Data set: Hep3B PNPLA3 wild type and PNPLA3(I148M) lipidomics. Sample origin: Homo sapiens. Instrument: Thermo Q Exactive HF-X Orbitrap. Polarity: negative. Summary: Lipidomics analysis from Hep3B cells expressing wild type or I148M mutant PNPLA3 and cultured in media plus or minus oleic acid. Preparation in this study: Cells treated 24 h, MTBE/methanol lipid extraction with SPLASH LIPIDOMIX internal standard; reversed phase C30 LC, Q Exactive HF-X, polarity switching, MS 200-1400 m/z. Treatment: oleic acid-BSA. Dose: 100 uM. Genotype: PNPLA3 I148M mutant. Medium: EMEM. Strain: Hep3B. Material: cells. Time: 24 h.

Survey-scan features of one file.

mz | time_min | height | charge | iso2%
1502.0038 | 19.35 | 4.0e4 | - | -
717.6118 | 19.35 | 3.8e4 | - | -
566.5600 | 19.37 | 1.1e5 | - | -
580.5758 | 19.37 | 8.4e4 | - | -
578.8691 | 19.37 | 4.9e4 | - | -
229.1442 | 19.37 | 4.7e4 | - | -
248.8846 | 19.38 | 9.3e4 | - | -
1439.9957 | 19.40 | 1.7e5 | 1 | 52
1479.0148 | 19.40 | 1.4e5 | - | -
624.8684 | 19.40 | 4.8e4 | - | -
266.9324 | 19.40 | 3.6e4 | - | -
248.7138 | 19.40 | 3.6e4 | - | -
848.7718 | 19.41 | 6.2e4 | 1 | -
822.7564 | 19.41 | 5.5e4 | 1 | -
498.9168 | 19.41 | 4.6e4 | - | -
457.0784 | 19.41 | 4.5e4 | - | -
692.8555 | 19.41 | 4.1e4 | - | -
522.9147 | 19.43 | 4.4e4 | - | -
472.9167 | 19.43 | 4.2e4 | - | -
436.8770 | 19.43 | 4.0e4 | - | -
540.9052 | 19.43 | 3.9e4 | - | -
531.4086 | 19.44 | 4.9e4 | - | -
330.0361 | 19.44 | 4.0e4 | - | -
274.9766 | 19.46 | 1.6e5 | - | -
271.2282 | 19.46 | 5.9e4 | - | -
623.5988 | 19.46 | 3.9e4 | - | -
1592.3778 | 19.47 | 6.5e4 | 1 | -
1466.0082 | 19.47 | 4.9e4 | 1 | -
313.2385 | 19.49 | 5.1e4 | - | -
410.9516 | 19.49 | 4.7e4 | - | -
975.9081 | 19.49 | 4.2e4 | - | -
486.4229 | 19.49 | 3.9e4 | - | -
859.5876 | 19.50 | 1.0e5 | - | -
995.8770 | 19.52 | 1.9e5 | 1 | 32
214.4972 | 19.52 | 5.2e4 | - | -
769.5707 | 19.52 | 3.9e4 | - | -
1375.9643 | 19.52 | 3.6e4 | 1 | -
481.3324 | 19.53 | 1.0e5 | - | -
1401.9792 | 19.55 | 2.6e5 | 1 | 40
1585.9524 | 19.55 | 4.6e4 | 1 | -
1517.9646 | 19.56 | 8.4e4 | 1 | -
426.4036 | 19.56 | 4.2e4 | - | -
555.4985 | 19.57 | 2.7e5 | - | -
299.9190 | 19.57 | 2.6e5 | - | -
1449.9773 | 19.57 | 2.2e5 | 1 | -
579.5723 | 19.57 | 1.6e5 | - | -
457.3884 | 19.57 | 7.0e4 | - | -
713.4955 | 19.57 | 6.3e4 | 2 | -
1294.1260 | 19.57 | 4.6e4 | 1 | -
506.9819 | 19.57 | 3.8e4 | - | -
611.5618 | 19.59 | 1.5e5 | - | -
716.6165 | 19.60 | 3.9e4 | - | -
384.9499 | 19.60 | 3.8e4 | - | -
469.9133 | 19.60 | 3.6e4 | - | -
1475.9931 | 19.62 | 2.3e5 | 1 | 86
297.0591 | 19.62 | 5.1e4 | - | -
1611.9660 | 19.62 | 4.0e4 | 1 | -
499.4355 | 19.64 | 2.4e5 | - | -
726.5029 | 19.64 | 1.0e5 | 2 | -
214.4924 | 19.64 | 8.9e4 | - | -
640.5953 | 19.64 | 5.1e4 | - | -
285.0316 | 19.64 | 4.4e4 | - | -
1543.9807 | 19.65 | 8.7e4 | 1 | 71
1013.8266 | 19.65 | 6.4e4 | 1 | -
471.4042 | 19.65 | 4.8e4 | - | -
303.9137 | 19.65 | 4.7e4 | - | -
223.0283 | 19.65 | 4.6e4 | - | -
398.3721 | 19.65 | 4.3e4 | - | -
390.8809 | 19.65 | 3.7e4 | - | -
651.6302 | 19.65 | 3.6e4 | - | -
848.7722 | 19.66 | 1.6e5 | 1 | -
248.9360 | 19.66 | 9.1e4 | - | -
401.9255 | 19.66 | 6.0e4 | - | -
296.8927 | 19.66 | 5.5e4 | - | -
298.9573 | 19.66 | 4.8e4 | - | -
606.9482 | 19.66 | 4.8e4 | - | -
300.9020 | 19.66 | 4.6e4 | - | -
369.3371 | 19.66 | 4.1e4 | - | -
249.9560 | 19.66 | 4.0e4 | - | -
332.9219 | 19.68 | 1.5e5 | - | -
727.5060 | 19.68 | 5.5e4 | - | -
453.9259 | 19.68 | 5.4e4 | - | -
420.9055 | 19.68 | 4.1e4 | - | -
430.9287 | 19.69 | 7.0e4 | - | -
396.9677 | 19.69 | 5.0e4 | - | -
488.8930 | 19.69 | 4.3e4 | - | -
334.9973 | 19.71 | 1.6e5 | - | -
400.9092 | 19.71 | 1.5e5 | - | -
239.0923 | 19.71 | 8.0e4 | - | -
344.9790 | 19.71 | 7.1e4 | - | -
328.9978 | 19.71 | 3.7e4 | - | -
286.0269 | 19.72 | 2.4e5 | - | -
385.9388 | 19.72 | 2.3e5 | - | -
1480.0249 | 19.72 | 1.3e5 | 1 | -
430.0690 | 19.72 | 9.8e4 | - | -
224.8799 | 19.72 | 7.6e4 | - | -
368.8894 | 19.72 | 5.8e4 | - | -
440.8891 | 19.72 | 5.8e4 | - | -
372.9017 | 19.72 | 4.9e4 | - | -
532.9423 | 19.72 | 3.7e4 | - | -
371.0447 | 19.72 | 3.7e4 | - | -
1442.0102 | 19.74 | 1.5e5 | 1 | -
238.9316 | 19.74 | 1.4e5 | - | -
265.9506 | 19.74 | 5.0e4 | - | -
311.2229 | 19.74 | 5.0e4 | - | -
328.9804 | 19.74 | 4.3e4 | - | -
873.7193 | 19.74 | 4.2e4 | - | -
249.0328 | 19.75 | 2.2e5 | - | -
248.8915 | 19.75 | 1.9e5 | - | -
248.9688 | 19.75 | 1.3e5 | - | -
248.9406 | 19.75 | 1.0e5 | - | -
219.8783 | 19.75 | 1.0e5 | - | -
949.7503 | 19.75 | 9.7e4 | 1 | -
214.4956 | 19.75 | 9.3e4 | - | -
464.9550 | 19.75 | 5.2e4 | - | -
396.8910 | 19.75 | 5.1e4 | - | -
462.8801 | 19.75 | 4.3e4 | - | -
429.1506 | 19.75 | 4.0e4 | - | -
204.9700 | 19.77 | 1.8e5 | - | -
222.8780 | 19.77 | 1.7e5 | - | -
216.8793 | 19.77 | 9.1e4 | - | -
1482.0328 | 19.77 | 5.5e4 | - | -
1415.9938 | 19.77 | 4.2e4 | 1 | -
249.9712 | 19.77 | 4.2e4 | - | -
229.9372 | 19.77 | 4.0e4 | - | -
330.0357 | 19.77 | 3.8e4 | - | -
285.9087 | 19.77 | 3.8e4 | - | -
482.3357 | 19.77 | 3.6e4 | - | -
593.5881 | 19.79 | 1.9e5 | - | -
348.9540 | 19.79 | 1.2e5 | - | -
1294.1266 | 19.79 | 1.0e5 | 1 | -
744.5980 | 19.79 | 5.9e4 | - | -
394.8921 | 19.79 | 5.2e4 | - | -
435.8940 | 19.79 | 4.9e4 | - | -
514.4541 | 19.79 | 3.7e4 | - | -
446.9057 | 19.80 | 2.2e5 | - | -
402.9847 | 19.80 | 1.4e5 | - | -
386.9396 | 19.80 | 7.0e4 | - | -
436.8769 | 19.80 | 4.4e4 | - | -
326.9045 | 19.80 | 4.3e4 | - | -
572.9238 | 19.80 | 3.7e4 | - | -
306.9190 | 19.81 | 1.6e5 | - | -
536.8841 | 19.81 | 1.4e5 | - | -
374.9066 | 19.81 | 1.4e5 | - | -
333.9380 | 19.81 | 8.2e4 | - | -
436.9494 | 19.81 | 7.7e4 | - | -
612.5641 | 19.81 | 7.3e4 | - | -
510.8814 | 19.81 | 6.3e4 | - | -
604.8719 | 19.81 | 6.2e4 | - | -
297.2435 | 19.81 | 5.4e4 | - | -
486.9969 | 19.81 | 5.1e4 | - | -
1468.0223 | 19.81 | 5.0e4 | 1 | -
376.9038 | 19.81 | 4.4e4 | - | -
342.0531 | 19.81 | 3.8e4 | - | -
504.9365 | 19.83 | 2.5e5 | - | -
556.8806 | 19.83 | 6.2e4 | - | -
367.9607 | 19.83 | 5.9e4 | - | -
656.8856 | 19.84 | 1.1e5 | - | -
538.9595 | 19.84 | 8.6e4 | - | -
578.8689 | 19.84 | 5.0e4 | - | -
352.9881 | 19.84 | 4.6e4 | - | -
277.1445 | 19.84 | 4.1e4 | - | -
457.0780 | 19.84 | 3.7e4 | - | -
813.5977 | 19.86 | 1.8e5 | - | -
514.8932 | 19.86 | 1.4e5 | - | -
588.8979 | 19.86 | 1.3e5 | - | -
468.8965 | 19.86 | 1.1e5 | - | -
582.8803 | 19.86 | 8.9e4 | - | -
442.8940 | 19.86 | 8.6e4 | - | -
763.6050 | 19.86 | 5.4e4 | - | -
606.9475 | 19.86 | 5.1e4 | - | -
530.8674 | 19.86 | 4.0e4 | - | -
470.9721 | 19.88 | 9.4e4 | - | -
249.0279 | 19.88 | 7.6e4 | - | -
369.9647 | 19.88 | 4.2e4 | - | -
248.8892 | 19.89 | 2.1e5 | - | -
373.0496 | 19.90 | 4.5e4 | - | -
371.9011 | 19.90 | 4.5e4 | - | -
285.2069 | 19.90 | 4.2e4 | - | -
302.8285 | 19.92 | 3.9e4 | - | -
249.0319 | 19.93 | 2.0e5 | - | -
247.8197 | 19.93 | 1.2e5 | - | -
250.1086 | 19.93 | 1.1e5 | - | -
966.7413 | 19.93 | 6.4e4 | - | -
248.9930 | 19.93 | 5.8e4 | - | -
965.7384 | 19.93 | 5.5e4 | - | -
645.1507 | 19.93 | 4.8e4 | - | -
1430.0101 | 19.95 | 3.3e5 | 1 | 37
1403.9935 | 19.95 | 7.5e4 | 1 | 71
387.1026 | 19.95 | 6.1e4 | - | -
265.9377 | 19.95 | 5.1e4 | - | -
949.7506 | 19.96 | 2.4e5 | 1 | -
594.5915 | 19.96 | 8.4e4 | - | -
221.8785 | 19.96 | 7.8e4 | - | -
236.1052 | 19.96 | 7.4e4 | - | -
210.9687 | 19.96 | 4.8e4 | - | -
328.9977 | 19.96 | 4.0e4 | - | -
429.1503 | 19.96 | 3.9e4 | - | -
250.9643 | 19.98 | 3.4e5 | - | -
202.9285 | 19.98 | 2.0e5 | - | -
